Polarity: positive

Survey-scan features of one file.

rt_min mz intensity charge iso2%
17.37 447.362 7.4e1 - -
17.37 948.683 7.3e1 1 -
17.38 904.679 1.4e2 1 40
17.38 521.461 1.2e2 - -
17.38 654.566 1.2e2 - -
17.38 518.450 1.1e2 - -
17.38 603.528 1.1e2 - -
17.38 479.416 1.0e2 - -
17.38 678.649 9.8e1 - -
17.38 461.373 9.6e1 - -
17.38 716.539 9.4e1 - -
17.38 697.577 8.8e1 - -
17.38 583.468 8.6e1 - -
17.39 540.529 1.2e2 - -
17.39 658.605 1.2e2 1 -
17.39 517.429 1.1e2 - -
17.39 499.400 9.0e1 - -
17.39 832.219 8.1e1 - -
17.39 425.365 7.0e1 - -
17.39 313.236 6.9e1 - -
17.39 788.615 5.8e1 - -
17.39 714.677 4.7e1 - -
17.39 444.336 4.6e1 - -
17.39 840.658 4.3e1 - -
17.39 554.549 1.2e2 - -
17.39 543.439 1.2e2 - -
17.39 649.599 1.1e2 - -
17.39 478.423 1.1e2 - -
17.39 598.503 1.1e2 - -
17.39 464.408 1.0e2 - -
17.39 553.534 8.6e1 - -
17.39 652.645 8.5e1 - -
17.39 667.548 6.7e1 - -
17.39 417.309 6.7e1 - -
17.39 874.674 6.0e1 - -
17.39 539.418 5.1e1 - -
17.39 561.399 5.0e1 - -
17.39 470.455 4.7e1 - -
17.39 406.330 4.4e1 - -
17.40 591.541 1.2e2 - -
17.40 575.505 1.1e2 - -
17.40 647.583 8.8e1 - -
17.40 449.372 8.2e1 - -
17.40 822.575 6.2e1 - -
17.40 448.378 6.1e1 - -
17.40 500.399 5.7e1 - -
17.40 527.526 5.3e1 - -
17.40 689.654 4.6e1 - -
17.40 195.124 4.2e1 - -
17.41 512.405 1.3e2 - -
17.41 668.579 1.0e2 - -
17.41 532.470 1.0e2 - -
17.41 643.550 1.0e2 - -
17.41 745.432 9.7e1 - -
17.41 513.405 9.4e1 - -
17.41 497.454 8.8e1 - -
17.41 627.522 8.8e1 - -
17.41 501.399 8.6e1 - -
17.41 393.316 7.7e1 - -
17.41 713.608 7.1e1 - -
17.41 645.596 6.9e1 - -
17.41 399.305 6.7e1 - -
17.41 486.379 5.9e1 - -
17.41 182.192 3.8e1 - -
17.42 452.398 1.2e2 - -
17.42 521.472 1.1e2 - -
17.42 391.280 1.0e2 - -
17.42 671.568 9.0e1 - -
17.42 273.169 8.3e1 - -
17.42 555.442 8.0e1 - -
17.42 540.435 7.7e1 - -
17.42 830.627 6.2e1 - -
17.42 850.583 6.2e1 - -
17.42 834.218 6.1e1 - -
17.42 392.293 4.5e1 - -
17.43 624.610 1.4e2 - -
17.43 494.453 1.3e2 - -
17.43 786.616 9.4e1 - -
17.43 464.402 9.4e1 - -
17.43 661.467 6.7e1 - -
17.44 526.518 1.1e2 - -
17.44 639.529 1.0e2 - -
17.44 475.385 1.0e2 - -
17.44 688.642 9.4e1 - -
17.44 512.502 8.5e1 - -
17.44 381.318 5.4e1 - -
17.44 368.308 5.1e1 - -
17.45 579.544 1.3e2 - -
17.45 527.427 1.1e2 - -
17.45 517.423 1.1e2 - -
17.45 568.469 1.0e2 - -
17.45 544.455 1.0e2 - -
17.45 554.452 6.9e1 - -
17.45 666.661 6.8e1 - -
17.45 422.365 6.8e1 - -
17.45 409.350 5.6e1 - -
17.45 762.437 1.3e2 - -
17.45 821.573 1.2e2 - -
17.45 525.492 1.0e2 - -
17.46 762.446 1.4e2 - -
17.46 819.534 1.3e2 - -
17.46 768.497 1.3e2 - -
17.46 549.494 1.3e2 - -
17.46 577.516 1.2e2 - -
17.46 584.472 1.1e2 - -
17.46 461.368 1.0e2 - -
17.46 672.616 9.3e1 - -
17.46 733.539 9.2e1 - -
17.46 764.498 9.2e1 - -
17.46 481.443 8.8e1 - -
17.46 379.300 8.2e1 - -
17.46 774.462 7.5e1 - -
17.46 839.535 7.3e1 - -
17.46 633.395 7.1e1 - -
17.46 811.505 7.0e1 - -
17.46 474.390 5.2e1 - -
17.46 832.625 4.4e1 - -
17.46 542.554 4.0e1 - -
17.47 700.439 1.3e2 - -
17.47 833.452 1.3e2 - -
17.47 746.556 1.2e2 - -
17.47 802.476 9.8e1 - -
17.47 397.333 9.4e1 - -
17.47 763.483 9.0e1 - -
17.47 677.646 7.3e1 - -
17.47 422.360 6.7e1 - -
17.47 367.318 4.8e1 - -
17.48 631.539 1.3e2 - -
17.48 714.590 1.2e2 - -
17.48 744.568 1.1e2 - -
17.48 478.419 1.1e2 - -
17.48 690.658 9.6e1 - -
17.48 655.547 9.1e1 - -
17.48 747.383 7.1e1 - -
17.48 666.569 7.0e1 - -
17.48 102.093 6.9e1 - -
17.49 698.582 1.3e2 - -
17.49 545.452 1.0e2 - -
17.49 467.419 9.3e1 - -
17.49 393.309 7.6e1 - -
17.49 625.622 6.3e1 - -
17.50 610.606 1.3e2 - -
17.50 676.638 1.2e2 - -
17.50 567.547 1.0e2 - -
17.50 463.387 9.2e1 - -
17.50 609.605 8.0e1 - -
17.50 568.464 7.0e1 - -
17.50 514.424 6.5e1 - -
17.50 642.546 1.4e2 - -
17.50 565.516 1.3e2 - -
17.50 424.362 1.3e2 - -
17.50 654.551 1.3e2 - -
17.50 644.586 1.2e2 - -
17.50 616.563 1.2e2 - -
17.50 539.507 1.0e2 - -
17.50 676.650 9.9e1 - -
17.50 490.412 9.2e1 - -
17.50 669.557 7.9e1 - -
17.51 554.544 1.4e2 1 -
17.51 630.564 1.4e2 - -
17.51 504.432 1.2e2 - -
17.51 539.515 9.4e1 - -
17.51 833.217 6.1e1 - -
17.51 718.688 6.1e1 - -
17.51 435.354 6.0e1 - -
17.51 750.505 5.6e1 - -
17.51 788.606 4.8e1 - -
17.51 383.326 4.7e1 - -
17.52 507.451 1.2e2 - -
17.52 487.372 1.2e2 - -
17.52 519.446 1.1e2 - -
17.52 547.480 1.0e2 - -
17.52 645.489 9.6e1 - -
17.52 429.307 9.0e1 - -
17.52 397.339 8.5e1 - -
17.52 380.318 8.5e1 - -
17.52 447.354 6.8e1 - -
17.52 702.665 6.3e1 - -
17.52 539.415 5.6e1 - -
17.52 906.232 3.8e1 - -
17.53 558.470 1.4e2 - -
17.53 506.449 1.3e2 - -
17.53 610.516 1.0e2 - -
17.53 459.334 9.9e1 - -
17.53 555.451 8.3e1 - -
17.53 497.463 8.2e1 - -
17.53 583.581 6.7e1 - -
17.53 768.654 5.4e1 - -
17.53 402.291 4.1e1 - -
17.54 532.463 1.3e2 - -
17.54 537.491 1.3e2 - -
17.54 626.537 1.2e2 - -
17.54 726.609 8.7e1 - -
17.54 481.432 8.6e1 - -
17.54 102.090 7.9e1 - -
17.54 713.595 7.8e1 - -
17.54 394.331 7.7e1 - -
17.54 540.426 6.8e1 - -
17.54 435.360 6.8e1 - -
17.54 417.298 6.5e1 - -
